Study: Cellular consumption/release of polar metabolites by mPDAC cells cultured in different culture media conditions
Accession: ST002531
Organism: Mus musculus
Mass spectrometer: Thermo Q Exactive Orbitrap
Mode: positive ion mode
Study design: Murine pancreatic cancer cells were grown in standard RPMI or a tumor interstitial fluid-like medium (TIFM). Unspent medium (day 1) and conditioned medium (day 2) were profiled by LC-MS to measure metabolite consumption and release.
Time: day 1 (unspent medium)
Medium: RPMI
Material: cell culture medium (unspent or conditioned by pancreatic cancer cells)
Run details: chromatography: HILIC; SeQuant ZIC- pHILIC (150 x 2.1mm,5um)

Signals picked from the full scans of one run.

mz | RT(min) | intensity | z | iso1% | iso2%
140.854 | 14.67 | 1.3e5 | - | - | -
175.180 | 14.69 | 4.9e5 | - | - | -
469.808 | 14.69 | 2.7e5 | - | - | -
179.133 | 14.69 | 2.6e5 | - | - | -
74.079 | 14.69 | 2.6e5 | - | - | -
387.211 | 14.69 | 2.4e5 | - | - | -
181.126 | 14.69 | 2.0e5 | - | - | -
93.018 | 14.69 | 1.9e5 | - | - | -
121.088 | 14.69 | 1.8e5 | - | - | -
360.173 | 14.69 | 1.7e5 | - | - | -
141.667 | 14.69 | 1.6e5 | - | - | -
90.458 | 14.69 | 1.5e5 | - | - | -
80.151 | 14.69 | 1.4e5 | - | - | -
181.163 | 14.71 | 3.5e5 | - | - | -
159.630 | 14.71 | 2.9e5 | - | - | -
92.482 | 14.71 | 2.2e5 | - | - | -
112.087 | 14.71 | 1.6e5 | - | - | -
180.160 | 14.73 | 3.1e5 | - | - | -
192.272 | 14.73 | 2.1e5 | - | - | -
865.334 | 14.73 | 2.1e5 | - | - | -
393.195 | 14.73 | 1.9e5 | - | - | -
74.230 | 14.73 | 1.7e5 | - | - | -
74.540 | 14.73 | 1.4e5 | - | - | -
94.340 | 14.73 | 1.0e5 | - | - | -
523.469 | 14.75 | 2.4e5 | - | - | -
197.556 | 14.75 | 1.9e5 | - | - | -
360.179 | 14.75 | 1.6e5 | - | - | -
81.563 | 14.75 | 1.6e5 | - | - | -
150.226 | 14.75 | 1.5e5 | - | - | -
74.211 | 14.75 | 1.4e5 | - | - | -
88.810 | 14.75 | 1.4e5 | - | - | -
85.190 | 14.75 | 1.4e5 | - | - | -
86.032 | 14.75 | 1.3e5 | - | - | -
74.207 | 14.75 | 1.3e5 | - | - | -
143.322 | 14.75 | 1.2e5 | - | - | -
175.217 | 14.77 | 1.6e5 | - | - | -
72.081 | 14.77 | 1.6e5 | - | - | -
89.217 | 14.77 | 1.4e5 | - | - | -
88.802 | 14.77 | 1.2e5 | - | - | -
72.399 | 14.77 | 9.7e4 | - | - | -
175.181 | 14.79 | 3.9e5 | - | - | -
168.139 | 14.79 | 2.9e5 | - | - | -
253.097 | 14.79 | 2.7e5 | - | - | -
259.076 | 14.79 | 2.0e5 | - | - | -
638.338 | 14.79 | 1.0e5 | - | - | -
310.238 | 14.81 | 1.4e5 | - | - | -
312.401 | 14.81 | 1.3e5 | - | - | -
411.559 | 14.81 | 1.3e5 | - | - | -
553.907 | 14.85 | 2.0e5 | - | - | -
86.420 | 14.85 | 8.5e4 | - | - | -
277.200 | 14.87 | 3.1e5 | - | - | -
391.285 | 14.87 | 1.5e5 | - | - | -
133.820 | 14.87 | 1.0e5 | - | - | -
113.241 | 14.87 | 1.0e5 | - | - | -
279.160 | 14.87 | 1.0e5 | - | - | -
175.182 | 14.89 | 2.3e5 | - | - | -
238.181 | 14.89 | 1.9e5 | - | - | -
159.514 | 14.89 | 1.6e5 | - | - | -
195.122 | 14.89 | 1.5e5 | - | - | -
119.963 | 14.89 | 1.0e5 | - | - | -
130.107 | 14.89 | 9.8e4 | - | - | -
320.605 | 14.89 | 9.5e4 | - | - | -
85.197 | 14.89 | 5.4e4 | - | - | -
163.133 | 14.91 | 5.0e5 | - | - | -
76.076 | 14.91 | 1.6e5 | - | - | -
158.611 | 14.91 | 1.2e5 | - | - | -
152.945 | 14.91 | 1.0e5 | - | - | -
350.420 | 14.91 | 1.0e5 | - | - | -
152.033 | 14.91 | 9.6e4 | - | - | -
211.765 | 14.91 | 9.5e4 | - | - | -
391.053 | 14.91 | 9.1e4 | - | - | -
141.667 | 14.91 | 8.9e4 | - | - | -
78.099 | 14.91 | 6.0e4 | - | - | -
148.118 | 14.93 | 3.6e5 | - | - | -
181.148 | 14.93 | 3.2e5 | - | - | -
339.346 | 14.93 | 2.6e5 | - | - | -
139.018 | 14.93 | 2.0e5 | - | - | -
257.150 | 14.93 | 1.7e5 | - | - | -
274.275 | 14.93 | 1.6e5 | - | - | -
138.015 | 14.93 | 9.9e4 | - | - | -
118.089 | 14.93 | 9.2e4 | - | - | -
151.097 | 14.93 | 7.4e4 | - | - | -
175.138 | 14.95 | 4.9e5 | - | - | -
668.057 | 14.95 | 1.4e5 | - | - | -
130.864 | 14.95 | 8.5e4 | - | - | -
214.100 | 14.97 | 1.4e5 | - | - | -
188.497 | 14.97 | 9.7e4 | - | - | -
192.272 | 14.97 | 8.7e4 | - | - | -
238.200 | 14.97 | 7.2e4 | - | - | -
175.148 | 14.99 | 2.3e5 | - | - | -
335.105 | 14.99 | 1.2e5 | - | - | -
322.911 | 14.99 | 1.1e5 | - | - | -
179.133 | 14.99 | 7.3e4 | - | - | -
216.327 | 14.99 | 7.1e4 | - | - | -
175.143 | 15.01 | 4.7e5 | - | - | -
199.181 | 15.01 | 1.5e5 | - | - | -
306.182 | 15.01 | 8.1e4 | - | - | -
96.145 | 15.01 | 4.6e4 | - | - | -
175.167 | 15.03 | 9.6e4 | - | - | -
159.632 | 15.03 | 7.3e4 | - | - | -
159.515 | 15.03 | 7.2e4 | - | - | -
553.957 | 15.05 | 1.0e5 | - | - | -
128.954 | 15.07 | 5.4e5 | - | - | -
133.061 | 15.07 | 6.8e4 | - | - | -
73.064 | 15.07 | 6.7e4 | - | - | -
336.327 | 15.07 | 6.6e4 | - | - | -
74.202 | 15.07 | 5.6e4 | - | - | -
149.337 | 15.09 | 5.3e4 | - | - | -
74.852 | 15.09 | 4.3e4 | - | - | -
246.243 | 15.11 | 1.0e5 | - | - | -
234.918 | 15.11 | 8.4e4 | - | - | -
199.169 | 15.11 | 5.4e4 | - | - | -
668.516 | 15.11 | 5.1e4 | - | - | -
162.076 | 15.13 | 7.6e4 | - | - | -
185.129 | 15.13 | 6.6e4 | - | - | -
153.133 | 15.13 | 6.3e4 | - | - | -
350.419 | 15.13 | 5.3e4 | - | - | -
356.372 | 15.15 | 7.3e4 | - | - | -
175.170 | 15.15 | 5.5e4 | - | - | -
391.961 | 15.15 | 5.5e4 | - | - | -
158.118 | 15.15 | 4.9e4 | - | - | -
400.888 | 15.17 | 1.4e5 | - | - | -
340.920 | 15.17 | 6.3e4 | - | - | -
84.081 | 15.17 | 4.6e4 | - | - | -
150.225 | 15.17 | 4.0e4 | - | - | -
181.133 | 15.19 | 1.6e5 | - | - | -
424.096 | 15.19 | 1.0e5 | - | - | -
212.106 | 15.19 | 7.8e4 | - | - | -
396.916 | 15.19 | 7.5e4 | - | - | -
274.937 | 15.19 | 5.1e4 | - | - | -
182.146 | 15.19 | 4.6e4 | - | - | -
287.218 | 15.19 | 4.6e4 | - | - | -
193.134 | 15.21 | 1.9e5 | - | - | -
638.284 | 15.21 | 1.0e5 | - | - | -
326.197 | 15.21 | 5.9e4 | - | - | -
85.186 | 15.21 | 4.2e4 | - | - | -
98.799 | 15.21 | 4.1e4 | - | - | -
340.349 | 15.23 | 4.9e4 | - | - | -
191.165 | 15.23 | 4.3e4 | - | - | -
422.870 | 15.25 | 5.2e4 | - | - | -
668.017 | 15.25 | 5.1e4 | - | - | -
170.137 | 15.25 | 4.0e4 | - | - | -
159.625 | 15.27 | 4.3e4 | - | - | -
212.085 | 15.29 | 6.9e4 | - | - | -
168.077 | 15.29 | 5.3e4 | - | - | -
482.406 | 15.29 | 4.9e4 | - | - | -
173.104 | 15.31 | 5.3e4 | - | - | -
137.984 | 15.33 | 8.7e4 | - | - | -
164.930 | 15.33 | 7.2e4 | - | - | -
290.270 | 15.35 | 1.5e5 | - | - | -
400.245 | 15.35 | 1.3e5 | - | - | -
173.118 | 15.35 | 7.2e4 | - | - | -
280.166 | 15.37 | 1.5e5 | 1 | 20 | -
240.171 | 15.37 | 5.3e4 | - | - | -
335.110 | 15.37 | 4.5e4 | - | - | -
259.171 | 15.39 | 8.2e4 | - | - | -
424.129 | 15.39 | 6.7e4 | - | - | -
226.108 | 15.39 | 4.3e4 | - | - | -
166.108 | 15.41 | 1.7e5 | - | - | -
138.114 | 15.41 | 1.4e5 | - | - | -
139.051 | 15.41 | 5.7e4 | - | - | -
213.124 | 15.45 | 4.7e4 | - | - | -
370.983 | 15.49 | 4.9e4 | - | - | -
383.218 | 15.51 | 5.3e4 | - | - | -
337.172 | 15.53 | 3.6e5 | - | - | -
181.148 | 15.53 | 5.2e4 | - | - | -
212.106 | 15.57 | 7.4e4 | - | - | -
239.150 | 15.59 | 4.2e4 | - | - | -
175.147 | 15.65 | 4.2e4 | - | - | -
151.087 | 15.71 | 4.2e4 | - | - | -
175.139 | 15.73 | 6.6e4 | - | - | -
212.106 | 15.77 | 6.7e4 | - | - | -
284.871 | 15.85 | 6.4e4 | - | - | -
257.933 | 15.87 | 2.3e5 | - | - | -
279.915 | 15.87 | 5.9e4 | - | - | -
262.889 | 15.89 | 8.9e4 | - | - | -
274.960 | 15.89 | 8.8e4 | - | - | -
161.097 | 15.89 | 8.6e4 | - | - | -
174.088 | 15.91 | 1.8e5 | - | - | -
212.105 | 15.95 | 7.4e4 | - | - | -
337.900 | 15.95 | 5.3e4 | - | - | -
139.051 | 16.08 | 5.2e4 | - | - | -
175.113 | 16.12 | 9.4e4 | - | - | -
213.095 | 16.12 | 4.4e4 | - | - | -
143.040 | 16.24 | 2.2e5 | - | - | -
346.983 | 16.26 | 1.0e5 | - | - | -
378.901 | 16.28 | 7.0e4 | - | - | -
302.148 | 16.32 | 1.1e5 | - | - | -
261.122 | 16.34 | 5.2e5 | - | - | -
277.096 | 16.44 | 4.5e4 | - | - | -
